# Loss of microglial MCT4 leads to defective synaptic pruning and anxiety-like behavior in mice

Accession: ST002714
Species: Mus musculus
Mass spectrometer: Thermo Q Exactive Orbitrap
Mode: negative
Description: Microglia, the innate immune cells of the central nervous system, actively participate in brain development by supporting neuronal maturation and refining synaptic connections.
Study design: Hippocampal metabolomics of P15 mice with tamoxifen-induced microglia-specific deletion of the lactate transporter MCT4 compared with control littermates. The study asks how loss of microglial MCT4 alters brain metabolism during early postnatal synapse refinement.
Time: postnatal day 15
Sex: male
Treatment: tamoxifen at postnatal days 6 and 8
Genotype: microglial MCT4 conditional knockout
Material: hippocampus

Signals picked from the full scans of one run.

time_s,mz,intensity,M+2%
48,506.852,1.7e4,-
48,392.881,1.7e4,-
48,160.967,1.4e4,-
48,298.916,1.2e4,-
48,560.862,1.2e4,-
48,271.081,1.1e4,-
48,476.841,1.0e4,-
48,452.901,8.7e3,-
49,364.906,7.2e4,-
49,310.898,6.3e4,-
49,196.946,5.7e4,-
49,296.918,5.7e4,-
49,362.890,5.4e4,-
49,380.880,4.2e4,-
49,294.903,3.0e4,-
49,448.867,3.0e4,-
49,264.934,2.8e4,-
49,432.893,2.7e4,-
49,446.851,2.6e4,-
49,514.839,2.5e4,-
49,378.865,2.3e4,-
49,530.813,2.1e4,-
49,394.859,2.0e4,-
49,598.800,1.8e4,-
49,257.065,1.7e4,-
49,628.788,1.4e4,-
49,256.947,1.4e4,-
49,312.896,1.3e4,-
49,282.943,1.2e4,-
49,348.874,7.0e4,-
49,266.929,7.0e4,-
49,280.887,6.9e4,-
49,350.890,4.8e4,-
49,131.081,4.4e4,-
49,282.902,4.3e4,-
49,280.908,4.1e4,-
49,212.920,3.6e4,-
49,366.864,3.6e4,-
49,364.848,3.4e4,-
49,198.941,3.3e4,-
49,296.882,2.9e4,-
49,432.836,2.9e4,-
49,416.862,2.8e4,-
49,218.992,2.4e4,-
49,516.797,2.3e4,-
49,500.823,2.1e4,-
49,404.841,1.9e4,-
49,364.869,1.8e4,-
49,350.873,1.7e4,-
49,418.878,1.7e4,-
49,462.847,1.3e4,-
49,484.849,1.2e4,-
49,300.890,1.1e4,-
50,252.913,5.4e4,-
50,268.887,3.6e4,-
50,336.874,3.4e4,-
50,219.014,2.8e4,-
50,418.820,2.7e4,-
50,320.880,2.5e4,-
50,402.846,2.4e4,-
50,203.018,2.3e4,-
50,146.951,2.3e4,-
50,320.900,2.1e4,-
50,352.849,2.1e4,-
50,336.857,1.8e4,-
50,304.906,1.8e4,-
50,388.867,1.6e4,-
50,228.915,1.6e4,-
50,282.886,1.3e4,-
50,352.831,1.3e4,-
50,486.807,1.3e4,-
50,358.877,1.3e4,-
50,380.843,1.3e4,-
50,118.929,1.1e4,-
50,386.872,1.0e4,-
50,168.951,8.6e4,-
50,334.859,8.4e4,-
50,304.848,6.2e4,-
50,238.876,6.1e4,-
50,306.864,5.8e4,-
50,318.885,5.3e4,-
50,290.890,5.0e4,-
50,350.833,4.7e4,-
50,184.925,4.6e4,-
50,289.067,3.8e4,-
50,214.048,3.3e4,-
50,123.979,3.3e4,-
50,268.870,2.9e4,-
50,198.074,2.8e4,-
50,320.822,2.8e4,-
50,372.835,2.7e4,-
50,102.961,2.6e4,-
50,252.896,2.6e4,-
50,282.866,2.5e4,-
50,322.838,2.5e4,-
50,196.925,2.4e4,-
50,388.809,2.4e4,-
50,374.851,2.2e4,-
50,390.825,2.1e4,-
50,228.064,1.8e4,-
